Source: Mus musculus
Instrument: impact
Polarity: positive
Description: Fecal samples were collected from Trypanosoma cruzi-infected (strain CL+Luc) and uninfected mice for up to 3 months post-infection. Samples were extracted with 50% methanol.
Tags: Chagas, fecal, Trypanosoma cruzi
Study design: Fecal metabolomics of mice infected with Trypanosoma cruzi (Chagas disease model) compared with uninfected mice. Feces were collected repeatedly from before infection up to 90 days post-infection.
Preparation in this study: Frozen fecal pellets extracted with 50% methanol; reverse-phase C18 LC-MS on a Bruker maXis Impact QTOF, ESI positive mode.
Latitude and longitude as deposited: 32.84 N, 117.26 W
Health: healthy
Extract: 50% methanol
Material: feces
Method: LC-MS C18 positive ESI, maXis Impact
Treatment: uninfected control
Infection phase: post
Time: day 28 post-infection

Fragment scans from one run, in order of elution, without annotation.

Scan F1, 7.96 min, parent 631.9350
87.049  31; 99.085  30; 103.044  55; 115.080  37;
117.096  94; 157.125  31; 175.138  100; 233.178  33;
375.199  41; 549.326  36; 605.407  48; 605.919  37;
607.374  36; 628.420  36

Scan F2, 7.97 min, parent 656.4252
99.085  1; 103.043  2; 117.096  4; 175.137  4;
233.177  1; 361.185  2; 419.228  3; 477.270  2;
535.314  2; 593.350  3; 627.419  2; 627.920  2;
651.399  2; 656.424  100

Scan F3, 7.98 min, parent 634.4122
103.045  2; 108.091  1; 117.095  3; 175.136  3;
317.155  1; 371.244  1; 375.201  2; 389.255  1;
433.245  1; 491.284  1; 605.404  2; 605.919  1;
607.368  2; 634.411  100

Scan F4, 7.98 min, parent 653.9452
103.043  45; 117.095  78; 157.107  35; 175.137  100;
186.127  42; 233.179  58; 361.185  36; 419.227  48;
535.314  41; 593.357  37; 627.423  46; 627.931  56;
650.436  86; 651.387  37

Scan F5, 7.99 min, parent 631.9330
103.045  47; 117.096  100; 131.075  23; 175.137  66;
186.129  28; 233.178  26; 433.242  41; 491.284  43;
549.320  23; 605.406  41; 605.918  28; 606.415  21;
607.359  27; 628.421  52

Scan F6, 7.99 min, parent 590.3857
117.096  5; 131.076  8; 166.092  2; 175.136  3;
313.196  2; 389.249  3; 411.367  3; 447.300  2;
461.273  3; 532.685  2; 554.376  34; 554.874  23;
555.379  6; 590.386  100

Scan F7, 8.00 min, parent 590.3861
103.080  2; 117.097  5; 131.075  10; 331.211  2;
371.243  2; 389.251  3; 403.229  2; 532.689  2;
533.017  3; 554.373  37; 554.875  28; 555.375  8;
555.872  3; 590.383  100

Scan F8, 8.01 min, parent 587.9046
103.081  7; 117.097  12; 131.074  19; 175.137  11;
331.211  8; 389.251  7; 411.361  8; 447.297  7;
554.372  100; 554.877  55; 555.378  17; 584.374  11;
584.885  8; 586.360  6

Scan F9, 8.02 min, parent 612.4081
87.050  26; 99.086  23; 117.096  100; 131.074  25;
157.128  27; 175.138  33; 233.179  38; 313.199  20;
331.178  28; 552.364  26; 563.332  28; 576.894  26;
583.399  35; 583.901  18

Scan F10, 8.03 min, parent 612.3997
87.049  1; 117.095  5; 131.076  2; 157.106  2;
175.137  4; 279.234  2; 331.214  1; 389.223  2;
447.256  2; 505.301  3; 583.394  4; 583.893  2;
584.395  2; 612.398  100

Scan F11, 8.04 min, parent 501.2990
349.172  4; 498.371  5; 499.280  4; 499.343  26;
499.378  30; 501.299  100

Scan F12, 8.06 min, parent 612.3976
99.083  1; 117.059  2; 117.096  4; 157.108  1;
175.134  2; 233.180  2; 389.214  3; 429.289  1;
447.264  2; 505.330  2; 563.341  1; 583.393  5;
583.893  3; 612.399  100

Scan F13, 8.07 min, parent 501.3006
481.330  4; 498.362  3; 499.342  100; 501.299  70

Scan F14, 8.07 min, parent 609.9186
117.060  45; 117.096  70; 175.138  71; 233.181  38;
326.217  39; 389.218  49; 389.250  36; 447.259  37;
447.299  35; 563.343  39; 583.396  100; 583.896  64;
606.404  47; 607.433  38

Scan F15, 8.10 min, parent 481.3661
121.104  3; 135.121  5; 165.095  8; 187.079  3;
321.277  11; 331.264  5; 395.295  4; 397.315  4;
399.317  5; 452.364  3; 453.363  5; 478.314  6;
479.316  72; 481.366  100

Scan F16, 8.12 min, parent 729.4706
103.043  2; 117.097  5; 157.107  2; 175.136  5;
186.130  2; 233.179  3; 389.252  2; 391.195  3;
447.295  3; 449.241  3; 507.277  2; 623.366  2;
681.403  3; 729.471  100

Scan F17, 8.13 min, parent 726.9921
99.085  28; 117.096  96; 157.110  23; 157.124  25;
175.137  67; 233.178  33; 389.258  30; 449.238  22;
565.318  22; 623.365  33; 681.407  22; 722.985  25;
723.488  100; 723.983  54

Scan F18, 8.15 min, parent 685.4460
103.044  2; 117.096  6; 147.069  1; 175.137  4;
186.129  2; 233.178  1; 361.186  1; 389.254  1;
419.228  2; 477.268  2; 535.310  2; 593.349  2;
651.397  2; 685.446  100

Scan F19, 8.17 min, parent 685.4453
117.096  4; 157.109  2; 175.138  4; 233.177  2;
313.200  2; 361.184  2; 389.253  2; 419.227  2;
477.271  2; 535.308  3; 593.347  2; 651.397  2;
656.444  2; 685.445  100

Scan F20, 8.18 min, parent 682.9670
103.044  63; 117.096  96; 157.110  40; 175.137  100;
233.178  49; 361.186  32; 389.252  52; 419.228  42;
477.268  31; 535.316  45; 593.351  36; 651.393  46;
656.441  40; 679.452  72

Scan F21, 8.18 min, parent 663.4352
103.045  2; 117.096  3; 157.110  2; 175.138  4;
186.128  2; 255.160  1; 313.203  2; 375.200  2;
389.253  2; 433.245  2; 549.324  2; 607.363  1;
634.426  2; 663.432  100

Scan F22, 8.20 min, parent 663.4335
99.086  2; 103.045  2; 117.095  5; 157.109  2;
175.139  3; 186.129  2; 331.214  2; 375.203  3;
389.253  3; 549.330  2; 607.365  3; 634.431  2;
634.934  2; 663.433  100

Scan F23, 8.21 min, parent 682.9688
103.046  23; 115.079  27; 117.096  67; 147.068  20;
175.137  64; 186.130  22; 361.185  21; 389.249  20;
419.228  25; 477.266  25; 535.310  23; 593.358  20;
679.459  100; 679.961  27

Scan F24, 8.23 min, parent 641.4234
87.051  2; 117.098  6; 175.137  4; 233.180  3;
389.256  2; 447.256  3; 447.294  3; 505.300  3;
581.384  4; 581.716  3; 582.046  2; 612.417  3;
612.917  2; 641.419  100

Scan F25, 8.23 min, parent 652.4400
99.086  28; 103.044  32; 115.079  31; 117.098  61;
175.137  100; 337.277  32; 375.197  26; 491.285  30;
549.328  36; 596.055  26; 607.367  43; 649.409  72;
650.403  40; 650.748  30

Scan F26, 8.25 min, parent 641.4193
117.059  2; 117.096  4; 175.137  2; 186.128  2;
331.172  2; 331.210  2; 389.220  2; 389.255  3;
447.257  3; 505.340  2; 563.341  2; 612.416  4;
612.917  2; 641.419  100

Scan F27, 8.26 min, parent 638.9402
117.059  39; 117.095  100; 157.110  38; 157.128  36;
175.138  60; 186.127  29; 389.256  38; 447.260  56;
505.299  50; 563.340  34; 581.385  32; 612.417  63;
621.383  29; 636.409  31

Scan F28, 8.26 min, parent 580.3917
115.080  35; 117.097  70; 133.090  53; 175.135  67;
233.178  56; 313.204  44; 331.213  30; 389.251  100;
447.295  45; 505.345  58; 542.340  31; 563.374  33;
577.030  45; 577.367  33

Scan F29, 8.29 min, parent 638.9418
117.060  42; 117.095  100; 175.137  69; 233.179  41;
389.214  52; 389.253  40; 447.259  56; 505.299  36;
581.244  66; 612.416  50; 612.915  42; 621.380  47;
635.444  47; 635.934  32

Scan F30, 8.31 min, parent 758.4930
117.096  7; 157.126  3; 175.136  6; 186.128  3;
233.181  3; 313.199  3; 389.250  3; 447.296  3;
449.239  3; 507.277  4; 623.361  2; 681.405  3;
739.444  3; 758.492  100

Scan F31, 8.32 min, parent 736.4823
99.085  2; 117.095  5; 157.110  2; 175.138  5;
186.128  3; 233.179  2; 347.169  2; 389.256  2;
447.293  3; 463.255  2; 521.289  2; 637.381  3;
695.419  3; 736.480  100

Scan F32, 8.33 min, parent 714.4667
103.045  2; 117.095  5; 175.138  2; 186.128  2;
233.178  2; 389.253  3; 419.228  2; 447.298  2;
477.265  2; 535.308  2; 593.352  2; 651.392  2;
709.431  3; 714.466  100

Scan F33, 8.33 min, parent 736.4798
99.087  2; 103.044  3; 117.096  7; 157.106  3;
175.138  4; 186.128  2; 233.178  3; 389.252  3;
447.295  2; 463.250  2; 521.296  2; 637.377  3;
695.417  2; 736.480  100

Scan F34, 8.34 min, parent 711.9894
99.086  38; 103.044  33; 117.096  100; 157.109  39;
175.138  100; 186.128  32; 233.177  33; 361.184  39;
389.252  33; 419.226  37; 477.266  35; 535.309  28;
593.359  28; 709.441  35

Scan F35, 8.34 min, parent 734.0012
99.087  33; 117.096  81; 157.110  30; 157.128  25;
175.137  100; 186.129  32; 233.178  34; 389.254  53;
405.210  28; 447.296  38; 579.341  26; 637.373  30;
730.490  65; 730.994  29

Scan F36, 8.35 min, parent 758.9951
99.086  3; 117.096  7; 158.079  4; 175.137  10;
186.130  5; 233.178  4; 389.249  4; 391.197  3;
447.292  4; 563.380  3; 681.406  3; 729.494  3;
739.450  5; 758.996  100

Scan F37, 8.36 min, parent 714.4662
117.096  6; 157.107  2; 175.137  3; 186.127  2;
233.177  2; 389.254  2; 419.228  3; 447.297  2;
477.268  2; 535.309  3; 593.351  3; 651.398  2;
709.432  2; 714.466  100

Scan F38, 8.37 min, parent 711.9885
99.086  39; 117.096  100; 157.126  35; 175.138  68;
186.130  33; 389.257  28; 419.229  29; 447.296  28;
477.266  38; 505.335  28; 651.394  35; 708.477  37;
709.123  28; 709.437  50

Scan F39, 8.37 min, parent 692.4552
103.044  3; 117.094  3; 157.126  2; 175.137  4;
233.179  2; 371.241  2; 389.250  2; 433.245  2;
447.299  2; 491.283  2; 549.322  2; 607.367  2;
665.405  1; 692.454  100

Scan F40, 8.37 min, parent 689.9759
99.085  42; 103.045  42; 115.080  31; 117.096  100;
157.126  39; 175.137  68; 233.178  36; 389.251  44;
433.245  34; 447.295  38; 549.330  35; 607.367  44;
630.412  29; 665.411  45

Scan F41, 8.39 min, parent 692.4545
117.096  5; 175.138  4; 186.129  2; 233.179  2;
375.204  2; 389.254  2; 433.242  3; 447.293  2;
491.284  2; 505.336  2; 549.322  2; 607.366  2;
665.405  2; 692.454  100

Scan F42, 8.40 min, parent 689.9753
99.086  26; 103.045  35; 115.082  27; 117.096  100;
157.129  29; 175.138  65; 233.179  45; 375.202  32;
389.252  44; 433.238  33; 491.283  39; 607.367  29;
665.414  35; 686.453  25

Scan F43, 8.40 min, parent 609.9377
95.091  10; 117.095  14; 135.121  18; 149.136  11;
163.152  10; 189.168  12; 203.182  14; 205.200  11;
217.198  11; 285.262  13; 369.354  100; 370.359  28;
389.256  12; 606.718  13

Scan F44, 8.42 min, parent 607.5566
135.122  15; 137.137  10; 149.137  13; 163.151  14;
179.184  10; 189.168  12; 205.198  14; 257.231  15;
285.262  12; 369.354  100; 370.356  30; 389.254  16;
447.294  11; 606.053  20

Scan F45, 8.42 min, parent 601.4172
99.086  41; 115.079  50; 117.096  88; 133.091  50;
175.137  45; 177.117  36; 313.197  49; 331.212  37;
389.253  90; 447.298  100; 505.337  56; 539.303  35;
563.377  57; 597.350  45

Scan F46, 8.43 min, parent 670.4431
115.080  2; 117.096  4; 175.137  4; 186.130  3;
233.175  2; 389.217  3; 389.253  3; 447.249  2;
447.286  2; 505.327  2; 563.339  2; 621.402  2;
641.435  5; 670.439  100

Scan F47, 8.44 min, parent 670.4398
87.050  2; 117.059  3; 117.096  8; 157.126  2;
175.136  5; 389.219  3; 389.252  3; 447.258  2;
447.287  3; 505.303  3; 563.344  2; 621.380  3;
641.440  4; 670.439  100

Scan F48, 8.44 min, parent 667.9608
117.059  33; 117.096  67; 157.127  47; 175.137  69;
233.176  36; 389.251  33; 447.257  45; 605.745  32;
621.382  32; 641.438  47; 641.941  42; 664.769  100;
665.099  99; 665.432  66

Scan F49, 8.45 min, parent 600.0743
117.095  92; 157.109  51; 175.136  57; 313.205  46;
371.238  51; 389.253  100; 447.294  72; 484.293  34;
487.320  33; 505.333  66; 513.318  32; 539.309  36;
563.377  54; 597.351  85

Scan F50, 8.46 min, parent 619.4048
99.084  5; 117.096  8; 175.137  9; 389.252  9;
403.228  6; 583.394  34; 583.895  15; 584.401  8;
616.066  24; 616.397  37; 616.733  18; 617.068  10;
617.402  6; 619.405  100

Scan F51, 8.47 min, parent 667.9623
117.096  41; 175.137  40; 233.179  25; 389.215  25;
389.258  29; 447.258  29; 447.292  27; 505.298  27;
641.438  31; 641.941  43; 664.768  76; 665.099  100;
665.434  63; 665.770  26

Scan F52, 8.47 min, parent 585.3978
117.097  100; 133.089  31; 175.136  39; 233.182  31;
273.171  25; 313.202  25; 371.242  35; 389.253  44;
437.242  35; 447.298  42; 505.330  24; 520.328  29;
553.309  26; 582.032  25

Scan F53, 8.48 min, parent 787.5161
99.085  3; 103.045  3; 117.095  7; 157.108  4;
157.127  3; 175.137  6; 186.127  4; 233.178  4;
389.253  3; 505.337  3; 565.320  3; 681.406  3;
739.444  3; 787.514  100

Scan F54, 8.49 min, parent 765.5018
99.086  3; 117.096  7; 157.126  3; 175.136  6;
186.129  3; 233.179  3; 389.252  2; 405.211  2;
447.294  4; 579.340  2; 637.377  4; 695.417  2;
753.455  2; 765.499  100

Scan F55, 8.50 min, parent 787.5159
99.086  3; 115.080  3; 117.095  7; 157.126  4;
175.137  7; 186.129  4; 233.176  3; 389.254  3;
391.197  3; 447.296  5; 505.337  3; 681.405  4;
739.449  3; 787.513  100

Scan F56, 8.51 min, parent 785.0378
117.096  100; 157.107  30; 175.136  75; 186.128  25;
233.178  46; 389.251  29; 447.293  36; 507.279  29;
623.356  32; 681.400  32; 739.445  31; 781.028  41;
781.528  89; 782.025  43

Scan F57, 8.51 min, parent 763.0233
99.085  46; 103.043  40; 117.096  96; 157.107  36;
157.128  34; 175.137  100; 186.129  40; 233.179  41;
389.254  54; 447.293  36; 637.380  30; 695.419  31;
753.463  36; 759.503  29

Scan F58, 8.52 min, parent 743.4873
103.043  3; 117.096  8; 175.137  5; 186.129  4;
233.180  3; 389.251  3; 419.226  3; 447.292  3;
477.266  3; 505.332  3; 593.352  3; 651.390  3;
709.431  4; 743.487  100

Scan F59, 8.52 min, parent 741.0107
99.086  42; 115.080  26; 117.095  100; 157.126  43;
175.137  93; 186.127  32; 233.177  37; 389.253  24;
419.223  27; 447.295  41; 535.306  27; 593.350  28;
651.394  34; 737.488  28

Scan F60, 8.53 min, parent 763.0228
103.044  53; 117.096  100; 157.128  46; 175.136  94;
186.129  36; 233.178  50; 389.255  37; 405.211  34;
447.294  34; 463.256  32; 637.376  34; 695.419  45;
753.453  49; 759.510  50
